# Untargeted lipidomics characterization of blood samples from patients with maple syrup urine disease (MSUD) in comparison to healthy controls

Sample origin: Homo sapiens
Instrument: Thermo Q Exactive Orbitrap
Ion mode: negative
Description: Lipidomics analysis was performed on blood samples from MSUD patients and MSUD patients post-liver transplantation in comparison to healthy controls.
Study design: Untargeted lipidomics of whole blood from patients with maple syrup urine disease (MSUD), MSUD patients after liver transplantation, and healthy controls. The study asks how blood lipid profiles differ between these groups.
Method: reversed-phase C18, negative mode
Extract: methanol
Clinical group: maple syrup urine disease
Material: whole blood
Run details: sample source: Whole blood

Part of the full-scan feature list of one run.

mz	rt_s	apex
201.0166	94	6.7e3
179.0704	94	6.5e3
319.2280	95	9.9e4
202.9868	95	1.2e4
186.1129	95	5.6e3
1447.3959	96	3.1e4
1240.4807	96	2.9e4
271.1553	96	6.5e3
160.8916	96	6.1e3
282.2441	96	5.5e3
1447.7307	96	2.1e4
1240.3361	96	1.9e4
267.1967	96	8.2e3
409.2961	96	6.9e3
277.1843	97	6.7e4
365.2698	97	4.8e4
1447.5633	97	1.7e4
1240.7650	97	1.7e4
255.2465	97	1.3e4
1085.5477	97	1.2e4
297.2799	97	8.8e3
139.0751	97	8.0e3
287.9942	97	7.7e3
329.1608	97	7.5e3
315.1452	97	7.2e3
171.0139	97	6.7e3
281.1734	97	9.7e4
1240.1943	97	2.3e4
197.0813	97	8.4e3
241.0564	97	8.2e3
180.1021	97	7.4e3
325.2386	97	7.0e3
236.9918	98	2.5e4
526.6732	98	1.5e4
283.1552	98	9.4e3
134.8637	98	9.3e3
429.2857	98	9.0e3
137.0231	98	7.2e3
152.0342	98	6.9e3
146.9648	98	4.7e4
627.1604	98	4.6e4
341.1819	98	2.3e4
257.2123	98	1.8e4
375.1323	98	1.1e4
224.0854	98	1.1e4
223.1448	98	1.1e4
324.1721	98	1.1e4
160.0604	98	9.9e3
240.9682	98	9.1e3
193.0975	98	8.7e3
385.2598	98	8.3e3
317.1608	98	7.9e3
132.9221	98	7.8e3
221.1291	98	6.3e3
309.1743	99	1.8e5
623.1646	99	1.1e5
377.2697	99	1.0e4
169.0609	99	1.0e4
251.2016	99	9.2e3
271.1917	99	8.6e3
455.2207	99	8.0e3
287.1139	99	7.9e3
128.0703	99	7.0e3
814.3408	99	6.9e3
346.9933	99	6.8e3
516.2733	99	3.4e4
1238.3316	99	1.3e4
215.1648	99	1.2e4
341.1090	99	1.1e4
231.1347	99	9.4e3
339.3267	99	7.9e3
313.0786	100	8.0e4
314.0782	100	1.8e4
343.0372	100	9.9e3
186.1572	100	9.4e3
236.9769	100	3.3e4
465.2858	100	2.1e4
305.0690	100	1.1e4
488.8950	100	1.0e4
135.0550	100	8.8e3
182.9204	100	7.6e3
279.1636	101	6.1e4
479.2835	101	3.6e4
283.2282	101	3.1e4
430.8708	101	2.4e4
501.6654	101	2.2e4
319.2640	101	1.7e4
426.8767	101	1.6e4
315.0753	101	1.2e4
318.9049	101	1.1e4
913.4246	101	1.1e4
529.7302	101	1.1e4
220.9956	101	9.7e3
432.8678	101	9.6e3
490.8920	101	9.0e3
447.1343	101	8.1e3
189.0763	101	7.4e3
222.1243	101	7.4e3
567.2466	101	6.9e3
255.1602	101	6.6e3
428.8735	101	3.4e4
485.2115	101	1.9e4
317.2120	101	1.8e4
492.7213	101	1.8e4
161.9344	101	1.7e4
301.1296	101	9.7e3
323.1686	102	4.6e4
283.1190	102	1.4e4
255.2465	102	1.3e4
438.2944	102	9.8e3
568.2682	102	2.0e5
367.2129	102	3.5e4
174.9330	102	2.0e4
345.2437	102	1.9e4
476.2785	102	1.8e4
379.2466	102	1.3e4
365.2697	103	8.6e4
478.2940	103	7.5e4
492.2196	103	4.6e4
520.2679	103	4.4e4
409.1457	103	2.4e4
453.1804	103	2.0e4
697.1700	103	1.8e4
316.8902	103	1.4e4
505.3540	103	1.3e4
171.9459	103	1.2e4
160.9382	103	1.1e4
593.1225	103	9.9e3
219.0506	103	8.9e3
221.1542	103	8.7e3
393.1720	103	7.6e4
162.0617	103	4.9e4
238.9125	103	4.0e4
396.1461	103	3.9e4
506.2349	103	2.4e4
566.2498	103	1.7e4
351.2543	103	1.2e4
143.9143	103	1.1e4
653.5362	103	1.0e4
282.2440	103	9.3e3
353.2004	103	1.6e5
194.9051	103	6.1e4
183.0116	103	5.2e4
321.2434	103	2.7e4
232.9751	103	2.4e4
477.2142	103	1.6e4
926.3387	103	1.4e4
195.1132	103	1.2e4
168.0656	103	9.8e3
377.2698	103	9.4e3
239.9126	103	9.1e3
379.1563	103	8.3e3
939.4406	103	7.8e3
141.0656	103	7.2e3
236.9711	104	1.7e5
672.1883	104	1.4e5
514.6729	104	1.1e5
202.0286	104	3.3e4
142.9236	104	2.4e4
1287.3937	104	1.8e4
655.1581	104	1.2e4
1307.3992	104	1.1e4
613.1749	104	9.8e3
271.9406	104	9.6e3
287.1503	104	8.2e3
615.1701	105	1.3e5
233.1544	105	1.2e5
570.1725	105	8.0e4
630.1778	105	7.9e4
672.2243	105	4.4e4
1227.3353	105	2.4e4
505.2279	105	2.2e4
660.1679	105	1.8e4
343.2281	105	1.2e4
228.1601	105	6.8e3
1229.3315	105	1.8e5
160.9344	105	1.1e5
1247.3420	105	8.1e4
397.2266	105	7.9e4
481.3533	105	3.2e4
696.1654	105	2.7e4
435.3114	105	2.0e4
341.2699	105	1.3e4
756.1742	105	1.2e4
1246.3432	105	8.7e3
162.9300	105	8.6e3
1289.3899	106	1.1e5
291.2000	106	7.1e4
430.3173	106	4.6e4
710.1502	106	2.7e4
696.2010	106	1.7e4
1288.3960	106	1.6e4
602.1623	106	1.3e4
650.1395	106	1.2e4
526.3151	107	1.7e5
561.2507	107	5.3e4
654.1548	107	2.7e4
1176.4194	107	1.8e4
255.2465	107	1.2e4
305.0689	107	1.2e4
